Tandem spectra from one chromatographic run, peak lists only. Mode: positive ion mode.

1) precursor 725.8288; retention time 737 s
| m/z | rel. int. |
|---|---|
| 320.8542 | 4 |
| 399.2729 | 2 |
| 421.9445 | 2 |
| 495.5877 | 2 |
| 536.3773 | 3 |
| 668.8868 | 2 |
| 670.5298 | 2 |
| 685.3575 | 4 |
| 685.4376 | 100 |
| 686.4368 | 41 |
| 686.5954 | 2 |
| 687.2642 | 2 |
| 687.4389 | 14 |
| 688.4291 | 3 |
| 697.5132 | 2 |
| 703.4470 | 3 |
| 706.4408 | 2 |
| 706.4865 | 5 |
| 721.7956 | 2 |
| 723.4970 | 2 |
| 723.5674 | 4 |
| 725.8318 | 5 |

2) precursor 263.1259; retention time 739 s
| m/z | rel. int. |
|---|---|
| 134.0289 | 4 |
| 208.9890 | 5 |
| 221.1623 | 4 |
| 242.8704 | 3 |
| 261.1308 | 33 |
| 261.1794 | 3 |
| 263.1244 | 100 |

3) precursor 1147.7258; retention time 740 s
| m/z | rel. int. |
|---|---|
| 90.9757 | 6 |
| 240.1718 | 5 |
| 481.4278 | 4 |
| 487.0206 | 4 |
| 495.5789 | 5 |
| 540.8857 | 4 |
| 637.4135 | 4 |
| 698.3020 | 4 |
| 735.5383 | 5 |
| 742.8275 | 4 |
| 743.4134 | 4 |
| 770.8441 | 4 |
| 805.5756 | 4 |
| 951.4731 | 4 |
| 1011.7448 | 100 |
| 1012.1711 | 4 |
| 1012.7518 | 54 |
| 1013.2288 | 4 |
| 1013.7535 | 17 |
| 1014.3742 | 4 |
| 1014.7670 | 6 |
| 1015.1854 | 4 |

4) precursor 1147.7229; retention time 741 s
| m/z | rel. int. |
|---|---|
| 158.9679 | 5 |
| 362.9116 | 4 |
| 362.9381 | 6 |
| 375.2076 | 6 |
| 480.5800 | 4 |
| 481.4131 | 9 |
| 492.3488 | 5 |
| 622.3968 | 4 |
| 624.5835 | 6 |
| 676.8723 | 4 |
| 736.5469 | 4 |
| 796.5217 | 6 |
| 813.5077 | 8 |
| 1008.8411 | 5 |
| 1009.5367 | 5 |
| 1011.7474 | 100 |
| 1012.1184 | 4 |
| 1012.7534 | 56 |
| 1013.7500 | 35 |
| 1014.7591 | 13 |
| 1015.7637 | 6 |
| 1017.7299 | 4 |

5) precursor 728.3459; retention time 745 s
| m/z | rel. int. |
|---|---|
| 306.2076 | 4 |
| 344.9027 | 5 |
| 404.8947 | 4 |
| 685.4344 | 100 |
| 686.4400 | 71 |
| 687.4423 | 24 |
| 700.9949 | 4 |
| 706.1104 | 5 |
| 706.1456 | 7 |
| 706.4704 | 4 |
| 706.8275 | 8 |
| 724.3352 | 4 |
| 725.1573 | 7 |
| 725.4918 | 41 |
| 725.5641 | 6 |
| 725.7447 | 4 |
| 725.8271 | 68 |
| 726.1656 | 41 |
| 726.3994 | 5 |
| 726.4973 | 28 |
| 726.6137 | 5 |
| 726.8260 | 6 |

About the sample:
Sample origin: Cyanobacteria
MS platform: maXis
Preparation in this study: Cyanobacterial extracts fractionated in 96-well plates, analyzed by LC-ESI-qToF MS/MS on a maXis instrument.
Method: LC-ESI-qToF MS/MS, maXis
Data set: Cyanobacteria
MassIVE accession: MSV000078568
